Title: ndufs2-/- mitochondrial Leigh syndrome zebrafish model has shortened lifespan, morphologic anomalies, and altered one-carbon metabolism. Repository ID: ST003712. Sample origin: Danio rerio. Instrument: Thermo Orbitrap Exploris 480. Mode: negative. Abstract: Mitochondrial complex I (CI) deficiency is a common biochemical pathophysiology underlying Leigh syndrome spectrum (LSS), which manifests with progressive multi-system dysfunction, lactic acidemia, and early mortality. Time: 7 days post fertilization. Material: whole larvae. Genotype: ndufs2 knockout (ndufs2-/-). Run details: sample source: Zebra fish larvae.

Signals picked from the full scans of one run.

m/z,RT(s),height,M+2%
431.041,557,2.7e5,-
482.103,557,2.6e5,-
146.025,557,2.5e5,-
445.581,557,2.5e5,-
401.031,557,2.4e5,-
268.988,557,1.7e5,-
673.270,560,1.4e6,-
184.002,560,5.3e5,-
290.982,560,3.0e5,-
154.997,560,2.8e5,-
389.168,560,2.3e5,-
289.018,561,1.2e6,-
304.992,561,3.9e5,-
959.981,561,3.9e5,-
238.978,561,3.9e5,-
230.992,561,3.5e5,-
447.064,561,2.2e5,-
257.240,561,2.2e5,-
241.182,561,2.1e5,-
223.047,561,2.0e5,-
298.248,561,1.9e5,-
267.234,561,1.9e5,-
268.948,561,1.8e5,-
215.005,561,1.7e5,-
164.036,561,1.6e5,-
117.020,563,2.3e6,-
118.051,563,1.5e6,-
304.037,563,9.0e5,-
252.974,563,8.4e5,-
309.992,563,5.7e5,-
387.970,563,3.9e5,-
196.013,563,3.6e5,-
339.003,563,3.1e5,-
161.007,563,2.9e5,-
320.993,563,2.0e5,-
159.011,563,1.9e5,-
199.134,563,1.8e5,-
348.026,563,1.6e5,-
389.114,564,2.0e5,-
215.018,564,1.5e5,-
349.023,566,6.1e5,-
535.038,566,4.4e5,-
460.116,566,4.2e5,-
331.079,566,3.2e5,-
285.074,566,2.7e5,-
274.142,566,2.0e5,-
587.031,567,1.2e6,-
685.008,567,6.7e5,-
603.005,567,4.8e5,-
358.126,567,3.8e5,-
700.983,567,3.3e5,-
706.991,567,2.3e5,-
722.964,567,2.2e5,-
345.064,567,1.9e5,-
274.003,567,1.8e5,-
362.051,568,5.2e5,-
847.061,568,3.3e5,-
122.025,568,1.7e5,-
221.031,570,1.8e6,-
182.997,570,1.3e6,-
378.982,570,4.3e5,-
393.045,570,4.2e5,-
443.125,570,4.1e5,-
316.955,570,3.0e5,-
480.983,570,3.0e5,-
566.046,570,2.8e5,-
401.031,570,2.6e5,-
434.125,570,1.9e5,-
357.000,571,1.1e6,-
536.070,571,6.8e5,-
263.975,571,6.7e5,-
788.002,571,5.2e5,-
194.997,571,4.1e5,-
314.966,571,4.0e5,-
341.026,571,3.3e5,-
541.035,571,3.1e5,-
210.008,573,1.9e6,-
519.053,573,1.9e6,-
101.025,573,1.1e6,-
236.989,573,9.0e5,-
134.048,573,5.6e5,-
199.002,573,4.9e5,-
467.045,573,3.9e5,-
508.995,573,2.0e5,-
818.157,573,1.8e5,-
663.892,573,1.7e5,-
787.989,574,1.8e6,15
546.504,574,1.0e6,-
766.020,574,9.1e5,-
286.479,574,3.6e5,-
337.001,574,2.7e5,-
885.967,574,2.4e5,-
603.966,574,2.1e5,-
257.240,574,2.0e5,-
661.981,574,1.6e5,-
393.491,575,1.3e6,-
590.979,575,1.0e6,-
168.991,575,9.5e5,-
314.019,575,6.8e5,-
272.481,575,5.3e5,-
911.472,575,5.0e5,-
126.498,575,2.8e5,-
346.056,575,2.4e5,-
105.020,575,2.4e5,-
505.976,577,1.1e6,-
565.963,577,8.7e5,-
657.974,577,7.7e5,-
646.989,577,6.2e5,-
549.941,577,5.2e5,-
587.995,577,5.0e5,-
546.971,577,4.6e5,-
427.020,577,4.5e5,-
1094.929,577,3.7e5,-
294.988,577,3.6e5,-
226.777,577,3.2e5,-
530.960,577,3.1e5,-
641.914,577,2.7e5,-
393.992,577,2.6e5,-
587.937,577,2.5e5,-
110.025,577,2.3e5,-
922.958,577,2.2e5,-
171.139,577,2.1e5,-
509.941,577,2.0e5,-
735.982,577,2.0e5,-
1176.958,577,2.0e5,-
205.061,577,1.7e5,-
607.938,577,1.6e5,-
157.051,577,1.5e5,-
1012.986,578,2.2e6,-
576.947,578,1.5e6,-
669.971,578,1.5e6,22
312.464,578,1.5e6,-
202.027,578,1.4e6,-
334.482,578,1.4e6,-
264.976,578,1.1e6,-
1056.924,578,1.1e6,-
1047.441,578,9.6e5,-
286.479,578,8.4e5,-
154.015,578,7.8e5,-
565.956,578,7.1e5,-
174.993,578,6.9e5,-
538.943,578,5.4e5,-
546.937,578,5.1e5,-
568.954,578,4.2e5,-
610.964,578,4.0e5,-
532.451,578,3.7e5,-
252.993,578,3.6e5,-
367.487,578,3.4e5,-
159.015,578,2.9e5,-
1043.445,578,2.8e5,-
587.961,578,2.8e5,-
1047.252,578,2.6e5,-
509.947,578,2.6e5,-
447.992,578,2.5e5,-
313.463,578,2.3e5,-
264.973,578,2.1e5,-
168.016,578,2.0e5,-
199.171,578,1.9e5,-
1164.972,578,1.7e5,-
285.479,580,2.4e6,-
1035.456,580,1.6e6,-
538.950,580,1.1e6,-
342.470,580,8.3e5,-
179.020,580,7.8e5,-
261.008,580,7.2e5,-
1053.929,580,6.2e5,-
830.445,580,5.8e5,-
685.948,580,5.8e5,-
800.434,580,5.6e5,-
841.430,580,5.5e5,-
410.914,580,5.3e5,-
1047.941,580,5.1e5,-
508.014,580,5.0e5,-
525.465,580,4.7e5,-
466.003,580,4.7e5,-
86.829,580,4.3e5,-
873.614,580,3.8e5,-
523.991,580,3.7e5,-
312.469,580,3.6e5,-
881.270,580,3.5e5,-
543.936,580,3.5e5,-
132.030,580,3.3e5,-
565.932,580,2.9e5,-
609.949,580,2.9e5,-
1050.603,580,2.7e5,-
1105.917,580,2.7e5,-
311.970,580,2.6e5,-
238.982,580,2.3e5,-
880.604,580,2.2e5,-
114.996,580,2.0e5,-
668.978,580,2.0e5,-
625.948,580,1.7e5,-
1075.905,580,1.6e5,-
285.480,581,2.1e6,-
311.470,581,2.1e6,-
1045.940,581,1.8e6,-
282.463,581,1.5e6,-
789.446,581,1.1e6,-
294.987,581,8.3e5,-
1042.944,581,6.2e5,-
607.925,581,6.0e5,-
535.953,581,6.0e5,-
301.977,581,5.9e5,-
408.012,581,5.9e5,-
175.036,581,5.6e5,-
627.933,581,4.8e5,-
126.498,581,3.8e5,-
281.965,581,3.3e5,-
1049.936,581,3.1e5,-
565.914,581,2.8e5,-
294.974,581,2.8e5,-
260.861,581,2.7e5,-
271.465,581,2.6e5,-
539.444,581,2.5e5,-
333.963,581,2.3e5,-
1175.956,581,2.3e5,-
325.974,581,2.2e5,-
811.421,581,2.1e5,-
627.941,581,1.5e5,-
543.945,583,1.4e6,-
547.966,583,5.5e5,-
573.964,583,4.8e5,-
263.472,583,4.8e5,-
570.965,583,4.3e5,-
335.481,583,3.8e5,-
506.009,583,3.1e5,-
506.012,583,3.0e5,-
873.947,583,3.0e5,-
157.124,583,2.8e5,-
226.778,583,2.7e5,-
292.087,583,2.2e5,-
538.956,583,1.8e5,-
278.872,583,1.7e5,-
373.101,583,1.6e5,-
505.979,584,1.6e6,-
1036.955,584,8.4e5,-
195.992,584,7.1e5,-
563.935,584,6.4e5,-
546.937,584,5.7e5,-
152.003,584,4.1e5,-
590.987,584,3.7e5,-
842.430,584,3.3e5,-
1054.431,584,3.2e5,-
1064.917,584,3.2e5,-
547.958,584,3.0e5,-
812.419,584,3.0e5,-
587.938,584,2.9e5,-
293.481,584,2.4e5,-
551.938,584,1.9e5,-
311.169,584,1.7e5,-
171.020,584,1.6e5,-
88.041,586,2.1e6,-
250.039,586,2.0e6,-
609.962,586,1.8e6,-
549.940,586,7.0e5,-
528.466,586,3.9e5,-
583.967,586,3.9e5,-
518.975,586,3.7e5,-
536.951,586,3.0e5,-
803.934,586,2.7e5,-
124.008,586,2.4e5,-
236.993,586,2.1e5,-
282.252,586,2.0e5,-
227.998,586,1.9e5,-
178.960,586,1.5e5,-
158.925,586,1.5e5,-
256.237,587,2.2e6,-
254.982,587,1.5e6,-
209.031,587,7.3e5,-
294.488,587,6.6e5,-
265.148,587,5.8e5,-
426.013,587,4.5e5,-
254.992,587,4.4e5,-
305.570,587,4.0e5,-
241.980,587,2.8e5,-
611.960,587,1.6e5,-
338.067,588,1.8e5,-
546.943,588,1.5e5,-
158.083,590,1.1e6,-
823.050,590,8.3e5,-
228.052,590,7.7e5,-
202.072,590,6.8e5,-
1118.142,590,4.3e5,-
823.552,590,3.9e5,-
103.004,590,3.7e5,-
834.035,590,3.6e5,-
181.001,590,3.0e5,-
213.150,590,1.9e5,-
125.025,590,1.8e5,-
157.037,590,1.7e5,-
503.042,590,1.5e5,-
190.036,591,3.4e5,-
633.115,591,2.9e5,-
611.127,591,2.1e5,-
1087.534,591,1.7e5,-
742.070,593,9.5e5,-
478.126,593,8.6e5,-
620.021,593,4.6e5,-
1140.111,593,2.5e5,-
272.089,593,2.1e5,-
845.027,593,1.8e5,-
1129.629,593,1.7e5,-
875.628,593,1.7e5,-
306.077,594,1.8e6,5
149.009,594,1.8e6,-
649.102,594,9.0e5,-
306.067,594,8.6e5,-
118.999,594,5.1e5,-
580.543,594,3.6e5,-
588.531,594,2.9e5,-
618.541,594,2.5e5,-
218.013,594,2.4e5,-
591.534,594,1.5e5,-
291.084,596,1.7e6,-
166.023,596,3.0e5,-
272.000,596,2.3e5,-
233.031,596,1.6e5,-
633.128,597,2.2e6,9
343.995,597,2.9e5,-
198.992,597,2.7e5,-
323.038,597,1.9e5,-
379.136,597,1.8e5,-
314.966,597,1.7e5,-
122.025,597,1.6e5,-
655.110,598,4.2e5,-
671.084,598,3.3e5,-
554.124,598,2.9e5,-
318.095,598,1.8e5,-
588.076,600,7.9e5,-
262.963,600,7.4e5,-
647.918,600,3.1e5,-
549.953,600,2.4e5,-
402.011,601,7.4e5,-
313.005,601,3.5e5,-
289.995,601,3.1e5,-
174.947,601,3.0e5,-
340.941,601,2.9e5,-
288.960,601,1.8e5,-
252.983,601,1.4e5,-
194.906,603,6.6e5,-
172.958,603,5.0e5,-
192.023,603,4.2e5,-
226.942,603,3.6e5,-
178.973,603,2.3e5,-
219.015,603,1.7e5,-
244.953,603,1.7e5,-
366.937,603,1.6e5,-
275.089,604,8.2e5,-
232.010,604,3.6e5,-
285.271,604,1.9e5,-
262.954,606,3.3e5,-
206.968,606,2.7e5,-
167.021,606,1.7e5,-
178.037,606,1.6e5,-
96.960,607,1.5e6,-
287.954,607,1.1e6,-
366.927,607,8.3e5,-
209.976,607,6.9e5,-
289.950,607,4.7e5,-
351.057,607,4.0e5,-
290.947,607,2.8e5,-
198.955,607,2.7e5,-
189.022,607,2.5e5,-
203.020,607,2.2e5,-
132.995,607,2.1e5,-
617.954,607,2.0e5,-
222.027,607,1.9e5,-
170.979,607,1.7e5,-
228.922,607,1.6e5,-
194.927,608,2.3e6,-
270.940,608,2.0e6,-
348.917,608,5.4e5,-
269.943,608,4.9e5,-
220.940,608,4.4e5,-
274.982,608,2.9e5,-
298.024,608,2.6e5,-
208.937,608,2.2e5,-
271.939,608,1.9e5,-
186.965,608,1.9e5,-
372.971,608,1.6e5,-
158.010,608,1.5e5,-
304.936,608,1.5e5,-
285.073,608,1.5e5,-
88.041,610,1.9e6,-
304.983,610,3.6e5,-
204.999,610,3.2e5,-
200.987,610,2.4e5,-
284.949,610,1.9e5,-
88.989,610,1.8e5,-
306.899,610,1.7e5,-
352.833,611,5.6e5,-
709.113,611,3.7e5,15
302.967,611,2.8e5,-
314.877,611,1.5e5,-
195.927,613,1.3e6,-
625.926,613,6.3e5,17
218.906,613,5.2e5,-
303.084,613,4.0e5,-
207.992,613,2.8e5,-
198.928,613,2.0e5,-
